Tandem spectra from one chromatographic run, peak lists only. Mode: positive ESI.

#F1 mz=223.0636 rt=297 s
52.3891  1044; 77.2515  954; 91.7064  968
103.7432  966; 108.8848  871; 115.6727  834
138.4056  928; 160.9903  1138; 173.5211  9999
209.0134  1338

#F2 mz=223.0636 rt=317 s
56.5642  1849; 61.3699  2021; 63.6649  1667
64.0202  1974; 66.8286  1787; 67.4674  1670
70.3303  1562; 71.0355  1643; 88.1498  1628
173.5184  9999; 173.5276  8964

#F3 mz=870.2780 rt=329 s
117.0583  1062; 130.0663  1002; 214.0207  1382
333.0409  9999; 372.1034  1953; 388.0779  1258
446.0833  769; 463.1072  2707

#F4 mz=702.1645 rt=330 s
130.0663  5771; 174.9698  1179; 188.0722  4433
249.0613  9999; 294.9938  9403; 298.3180  1161
355.7591  1193; 385.2741  1273; 518.1478  1213
538.2650  1241

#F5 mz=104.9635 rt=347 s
81.0010  1877; 90.9484  557; 91.0576  9999
95.0168  2335; 95.0499  680; 96.9960  1744

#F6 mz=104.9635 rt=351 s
79.0215  429; 81.0011  1734; 90.9482  531
91.0582  9999; 93.0374  582; 95.0167  2135
95.0497  515; 96.9960  2026

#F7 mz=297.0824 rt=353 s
58.9904  2956; 80.0485  3176; 91.0581  3252
95.9666  2622; 104.8938  2634; 123.0555  3466
190.0103  2744; 267.0014  4775; 283.0322  9999

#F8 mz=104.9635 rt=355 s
81.0010  2096; 91.0576  9999; 93.0374  635
95.0167  2278; 95.0500  572; 96.9961  2290

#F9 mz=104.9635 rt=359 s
51.9505  415; 81.0010  1560; 90.9483  472
91.0576  9999; 93.0373  420; 95.0167  2313
96.9960  1940

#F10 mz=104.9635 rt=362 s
81.0010  1566; 90.9483  447; 91.0576  9999
93.0375  1470; 95.0167  1875; 96.9960  2766

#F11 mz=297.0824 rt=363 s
56.9368  4531; 95.0712  4714; 109.9099  3859
138.0955  4499; 214.1111  4216; 283.0318  9999

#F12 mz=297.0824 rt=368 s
85.9016  2578; 176.9200  2054; 209.2447  2373
283.0327  9999

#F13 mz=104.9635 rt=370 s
81.0009  818; 90.9485  428; 91.0582  9999
93.0373  629; 95.0162  2478; 95.0499  597
96.9959  1763

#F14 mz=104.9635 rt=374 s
56.9055  436; 81.0010  1944; 90.9484  773
91.0582  9999; 93.0375  1782; 95.0167  2575
95.0498  512; 96.9960  2593

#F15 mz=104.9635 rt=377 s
81.0009  1496; 91.0582  9999; 93.0374  830
95.0168  2585; 95.0498  1470; 96.9960  1760

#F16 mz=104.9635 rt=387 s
81.0010  2098; 91.0582  9999; 93.0374  801
95.0168  2455; 95.0498  690; 96.9960  2080

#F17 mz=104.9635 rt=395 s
81.0008  1011; 91.0576  9999; 93.0375  609
95.0162  2881; 95.0501  636; 96.9960  2064

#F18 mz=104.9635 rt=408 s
74.0318  421; 81.0009  2032; 91.0576  9999
93.0375  1686; 94.0672  408; 95.0168  2455
96.9960  2021

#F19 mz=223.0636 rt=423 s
51.0084  8212; 73.9849  9428; 88.9874  8852
171.2232  9999

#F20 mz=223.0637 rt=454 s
57.9413  9071; 63.9398  9638; 74.9631  9203
167.8075  9999

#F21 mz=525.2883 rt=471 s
70.8976  2617; 203.0051  2005; 218.8775  2095
299.9551  2247; 401.3859  2435; 440.9250  2505
496.9130  2213; 525.2940  9999

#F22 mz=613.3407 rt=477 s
59.0906  186; 270.9532  176; 463.9542  215
532.7446  217; 613.3411  9999

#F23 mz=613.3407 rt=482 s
56.8926  1678; 59.0625  1671; 67.9182  1739
146.1094  1720; 222.1267  1964; 288.6842  1744
326.1569  1855; 379.1052  2213; 384.6966  2123
588.3851  1782; 613.3459  9999

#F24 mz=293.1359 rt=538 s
104.1166  2588; 105.8773  2262; 149.0244  9999
192.9110  2563; 287.1683  2573

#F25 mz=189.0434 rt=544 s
52.9610  574; 78.9348  622; 84.9600  9999
102.9711  1241; 117.0708  615

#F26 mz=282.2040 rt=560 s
134.0975  2112; 211.1378  422; 221.0657  421
250.1780  9999

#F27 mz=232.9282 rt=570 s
50.6830  465; 57.4547  438; 77.3949  442
80.9550  448; 81.3618  484; 84.9604  2263
97.3117  460; 128.2402  499; 135.3797  460
173.5157  1339; 173.5248  9999

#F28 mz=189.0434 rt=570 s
58.6716  519; 59.7041  549; 61.3068  547
66.3804  580; 68.0186  623; 81.4304  560
84.9604  9999; 102.9705  685; 120.6270  568
130.6085  525; 138.5739  599; 149.3568  539
173.5185  2392; 173.5277  1733

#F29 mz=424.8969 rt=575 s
90.9769  9999; 166.1983  637; 169.0666  606
181.2238  702; 220.9366  3496; 297.8725  571
356.1544  629; 385.4613  588

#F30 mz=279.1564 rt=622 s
80.9486  1517; 84.9600  2580; 149.0236  9999
158.9292  1737; 176.9392  1871; 186.9237  813
201.0467  1897; 204.9352  1468; 219.0572  6669
232.9290  862

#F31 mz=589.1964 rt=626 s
57.0403  243; 75.9155  211; 90.9774  496
119.8975  220; 120.9066  218; 144.9237  243
220.9358  355; 227.7700  256; 334.3821  233
385.1810  256; 424.5022  240; 493.5186  265
589.1974  9999

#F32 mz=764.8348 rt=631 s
90.9774  2481; 158.9650  883; 220.9347  3401
226.9528  554; 288.9225  9999; 316.8893  440
341.7037  424; 348.9280  416; 707.7803  451

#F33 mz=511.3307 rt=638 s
90.9769  1141; 185.0123  3503; 203.0229  9999
217.0384  655; 221.0333  2308; 325.1689  2053
343.1795  8798; 344.1833  505; 357.1954  526
361.1898  576

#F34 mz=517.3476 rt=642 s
90.9774  1932; 158.9648  521; 265.2570  419
309.2060  553; 384.7390  406; 449.3604  9999
450.3692  1478

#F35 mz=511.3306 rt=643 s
90.9769  532; 167.0020  480; 185.0123  3244
203.0229  9999; 217.0381  909; 221.0335  2971
325.1689  2448; 343.1795  8730; 344.1828  674
357.1949  822; 361.1895  897

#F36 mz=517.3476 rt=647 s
90.9774  1658; 144.9232  406; 309.2059  758
405.0692  425; 425.1375  414; 449.3604  9999
450.3671  691

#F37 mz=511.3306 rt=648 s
90.9769  482; 185.0122  3095; 203.0229  9999
217.0388  953; 220.9345  413; 221.0334  2907
325.1689  2159; 343.1796  8002; 344.1829  489
361.1894  777

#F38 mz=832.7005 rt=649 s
220.9361  1221; 288.9219  3921; 360.3239  9999
406.3299  5165; 407.3351  499

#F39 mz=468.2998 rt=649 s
376.2888  5034; 394.2997  9999; 395.3055  1087
408.3170  410; 422.2973  1094

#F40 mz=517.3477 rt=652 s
90.9774  3637; 156.9563  696; 309.2058  1103
384.7714  740; 449.3604  9999; 450.3650  790
481.0901  825

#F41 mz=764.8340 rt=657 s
90.9775  2507; 121.8332  446; 158.9647  618
220.9348  3510; 226.9530  458; 288.9223  9999
350.8957  472

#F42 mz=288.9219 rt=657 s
90.9769  9999; 173.5181  1483; 173.5278  1404

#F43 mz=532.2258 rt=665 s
61.0655  403; 82.0744  409; 90.9774  745
95.0862  576; 109.1021  686; 268.9828  469
301.2913  716; 358.3083  9999; 359.3126  680
360.3267  2690; 376.3207  799; 404.3159  651

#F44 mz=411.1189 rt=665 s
90.9773  671; 343.1316  9999; 344.1377  1018

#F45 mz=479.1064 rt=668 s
50.9619  402; 58.0018  426; 90.9774  1857
229.0172  431; 309.1697  451; 343.1315  9999
384.8206  537; 443.3237  451

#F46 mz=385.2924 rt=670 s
185.0137  1279; 199.0278  1526; 203.0243  840
217.0385  9999; 231.0550  765; 235.0492  2871
385.2927  9579

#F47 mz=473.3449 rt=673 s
53.0842  375; 80.9483  465; 90.9774  865
112.8932  392; 129.0915  432; 168.0737  372
211.8159  400; 238.1358  435; 249.0200  490
280.7163  530; 306.8137  410; 473.3458  9999

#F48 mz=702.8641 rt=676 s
52.0669  553; 90.9774  3427; 111.1005  506
115.9244  615; 158.9654  5063; 177.8689  509
220.9355  1034; 226.9518  9999; 347.2813  536
350.8936  640; 384.8839  568; 386.9050  553
389.7334  589; 687.4037  593

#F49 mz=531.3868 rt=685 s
59.0426  389; 82.9465  51; 207.8125  57
217.8504  60; 469.1875  55; 531.3873  9999

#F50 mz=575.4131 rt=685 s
63.9344  345; 90.9773  263; 149.9494  74
166.1176  88; 220.9361  104; 293.1440  119
432.1541  88; 499.7593  92; 575.4138  9999

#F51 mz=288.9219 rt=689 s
90.9774  9999

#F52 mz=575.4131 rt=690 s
63.9344  344; 116.1301  73; 131.0240  113
293.0618  73; 297.9743  80; 454.2633  83
575.4138  9999

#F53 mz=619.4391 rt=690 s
56.9704  112; 65.9761  119; 90.9774  234
100.9933  112; 102.9308  107; 133.0213  131
220.9362  247; 227.0307  115; 243.1969  119
264.9048  107; 357.1487  419; 619.4398  9999

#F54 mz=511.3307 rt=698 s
51.9597  601; 90.9772  1197; 161.1803  608
185.0134  3266; 203.0226  9999; 217.0403  704
220.9359  1065; 221.0347  3652; 315.3908  674
325.1515  632; 325.1715  2676; 343.1795  9272
357.1503  3100; 390.8872  654

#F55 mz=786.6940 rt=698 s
51.0557  635; 65.8922  726; 67.0505  634
76.1037  648; 83.0126  654; 90.9772  1162
155.9082  709; 269.7770  705; 301.0337  876
449.3606  9999; 450.3660  734; 541.8311  896

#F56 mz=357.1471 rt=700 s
90.9769  9999; 122.8916  528; 220.9358  1561
253.9444  484; 267.8635  482; 357.1469  3784

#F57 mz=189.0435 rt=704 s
84.9605  9999; 92.9503  597; 102.9710  704

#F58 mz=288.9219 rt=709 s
50.2532  587; 72.5795  569; 84.9604  1042
87.8366  553; 90.9775  9999; 107.3754  693
116.1632  608; 158.3462  563; 173.5246  7890
198.6606  515; 224.9538  536

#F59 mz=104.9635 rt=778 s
66.9535  413; 81.0009  1737; 87.9575  531
90.9486  2257; 91.0582  9999; 93.0373  1815
95.0167  2715; 95.0498  782; 95.9592  423
96.9960  1765; 103.0551  407

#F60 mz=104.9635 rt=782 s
51.9765  535; 76.0990  500; 90.9484  1014
90.9740  486; 91.0582  9999; 93.0376  530
95.0497  1030

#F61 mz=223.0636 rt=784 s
107.0440  4841; 131.9875  9999; 160.1548  4343
209.0132  6191

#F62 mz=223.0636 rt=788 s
70.9238  7812; 155.1263  9145; 209.0130  9999
215.9676  7563

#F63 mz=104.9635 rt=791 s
81.0009  1511; 90.9480  2413; 91.0576  9999
93.0371  722; 95.0162  2773; 95.0498  1229
96.9927  452; 96.9960  2049

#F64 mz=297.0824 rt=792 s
68.9581  1859; 69.9783  1705; 78.9261  1706
121.9425  1897; 129.8562  1824; 222.9354  1908
267.0008  3923; 283.0324  9999

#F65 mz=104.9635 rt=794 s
81.0009  713; 90.9486  1601; 91.0582  9999
93.0373  693; 95.0162  2683; 95.0498  826
96.9960  1723

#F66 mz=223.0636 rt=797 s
91.9565  7890; 92.1036  6469; 108.9135  6581
131.9880  7587; 159.0864  7314; 201.7915  7953
209.0128  9999

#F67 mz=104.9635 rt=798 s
81.0010  1542; 90.9485  2481; 91.0576  9999
93.0373  1163; 95.0161  2158; 95.0499  682
96.9960  1808

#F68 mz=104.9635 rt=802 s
81.0009  1406; 90.9485  1920; 91.0576  9999
93.0374  1304; 95.0167  2497; 95.0497  547
96.9960  1883

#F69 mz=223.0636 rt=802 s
61.9792  7763; 80.1043  5947; 131.9875  9999
182.9575  6298; 209.0132  9325

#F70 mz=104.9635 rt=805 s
79.0217  446; 81.0005  2014; 90.9480  2297
91.0576  9999; 95.0168  1892; 95.0498  544
96.9960  1977; 103.0552  422

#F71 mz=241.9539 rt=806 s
53.8606  515; 61.5575  530; 87.4271  479
88.5717  509; 116.4383  438; 169.9330  9999
173.5177  1282; 173.5269  2303; 187.9504  531
206.7786  483

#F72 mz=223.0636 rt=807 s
63.9872  3161; 64.8980  2717; 131.9876  9999
169.9938  2600

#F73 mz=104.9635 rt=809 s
79.0217  433; 81.0006  2053; 90.9480  2656
91.0582  9999; 93.0375  1395; 95.0166  1811
95.0499  1052; 96.9955  2788

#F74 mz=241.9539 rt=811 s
74.6330  405; 89.7740  487; 105.2013  418
142.3098  447; 169.9329  9999; 173.5184  2023
173.5277  1267; 180.5989  451; 205.3110  424
211.6502  486

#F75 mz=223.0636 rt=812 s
50.5232  1708; 52.2487  1514; 67.0853  1494
82.7688  1385; 88.0514  1528; 91.5097  1440
131.9878  3005; 173.5200  9999

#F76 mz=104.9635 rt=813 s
81.0010  1681; 90.9479  2280; 91.0582  9999
93.0375  586; 95.0167  1722; 95.0498  1110
96.9961  1825

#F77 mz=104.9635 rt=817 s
81.0010  1921; 90.9480  2242; 91.0576  9999
93.0375  1367; 95.0167  3086; 95.0499  626
96.9960  1860

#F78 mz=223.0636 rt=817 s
68.0260  8857; 89.9210  9272; 171.7879  9179
209.0132  9999; 217.0311  8178

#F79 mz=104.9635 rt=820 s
81.0010  1940; 90.9485  1760; 91.0576  9999
93.0374  1327; 95.0167  1799; 95.0498  469
96.9954  2025

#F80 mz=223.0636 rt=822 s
50.3559  1664; 59.4300  1741; 59.5837  1660
65.8141  1816; 130.0232  1780; 169.2768  1731
173.5181  9999; 173.5275  8666; 209.0135  6889

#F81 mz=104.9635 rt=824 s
81.0009  1396; 90.9479  1810; 91.0581  9999
93.0372  937; 95.0167  1826; 95.0499  1021
96.9959  1660

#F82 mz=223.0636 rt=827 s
50.0630  5063; 50.8949  5864; 56.9482  4965
91.9563  8964; 112.9538  5009; 122.8961  5239
123.0904  6220; 130.8578  5991; 209.0128  9999

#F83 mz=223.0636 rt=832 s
52.9806  6176; 117.9157  6713; 148.9034  6908
163.1824  6728; 209.0121  9999

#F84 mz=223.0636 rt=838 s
116.9929  5478; 123.0383  5439; 145.8127  5502
147.9831  6479; 209.0132  9999

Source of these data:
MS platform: Thermo Fusion
Material: metabolite standards
Run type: standard
Study: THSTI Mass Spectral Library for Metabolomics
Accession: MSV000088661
